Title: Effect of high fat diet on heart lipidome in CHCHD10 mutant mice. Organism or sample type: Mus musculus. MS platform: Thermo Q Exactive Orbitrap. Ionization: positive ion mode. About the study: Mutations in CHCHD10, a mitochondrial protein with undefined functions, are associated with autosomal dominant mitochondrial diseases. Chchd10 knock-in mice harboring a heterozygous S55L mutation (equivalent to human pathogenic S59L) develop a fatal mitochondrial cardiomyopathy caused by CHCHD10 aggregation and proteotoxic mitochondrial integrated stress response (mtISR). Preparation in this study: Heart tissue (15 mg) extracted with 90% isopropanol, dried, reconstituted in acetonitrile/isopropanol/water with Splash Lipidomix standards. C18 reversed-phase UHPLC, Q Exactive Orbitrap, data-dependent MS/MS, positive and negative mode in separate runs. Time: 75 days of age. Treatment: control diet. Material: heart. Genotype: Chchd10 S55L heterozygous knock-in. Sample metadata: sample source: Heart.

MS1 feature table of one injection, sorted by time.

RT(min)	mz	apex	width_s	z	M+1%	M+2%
17.82	804.588	5.8e6	9	1	57	29
17.82	764.554	1.4e6	8	-	-	-
17.82	617.551	9.8e5	8	-	-	-
17.84	832.585	3.5e6	8	1	37	-
17.84	826.560	9.3e5	11	-	-	-
17.86	754.539	2.2e6	9	-	-	-
17.88	863.624	2.6e6	14	-	-	-
17.88	591.533	2.3e6	9	1	49	-
17.88	801.608	2.1e6	8	-	-	-
17.92	872.553	3.7e6	18	1	67	-
17.94	912.563	2.0e6	14	-	-	-
17.94	341.305	5.4e5	11	-	-	-
17.96	536.165	5.3e6	11	-	-	-
17.96	625.519	3.6e6	10	1	41	-
17.96	819.573	1.6e6	10	-	-	-
17.96	892.656	1.5e6	9	-	-	-
17.96	822.630	1.4e6	11	-	-	-
17.98	800.556	1.3e6	9	-	-	-
18.00	788.514	3.1e6	11	-	-	-
18.00	570.547	3.0e6	9	1	35	-
18.00	692.523	1.8e6	16	-	-	-
18.00	609.525	1.7e6	11	1	31	-
18.00	718.533	1.1e6	15	-	-	-
18.00	602.523	8.7e5	7	-	-	-
18.02	911.565	3.6e6	15	-	-	-
18.02	537.166	2.3e6	10	-	-	-
18.02	859.590	1.3e6	11	-	-	-
18.03	780.590	3.1e6	10	1	49	-
18.03	538.162	2.2e6	9	-	-	-
18.03	688.564	1.2e6	5	-	-	-
18.05	710.559	6.6e6	10	-	-	-
18.05	833.588	1.5e6	6	-	-	-
18.05	635.537	8.6e5	6	-	-	-
18.05	771.512	6.3e5	6	-	-	-
18.07	814.530	3.1e6	7	1	52	-
18.07	733.547	3.1e6	8	-	-	-
18.07	651.534	1.6e6	8	1	56	-
18.07	791.576	1.4e6	8	-	-	-
18.07	770.510	6.4e5	7	-	-	-
18.09	704.521	2.4e6	8	-	-	-
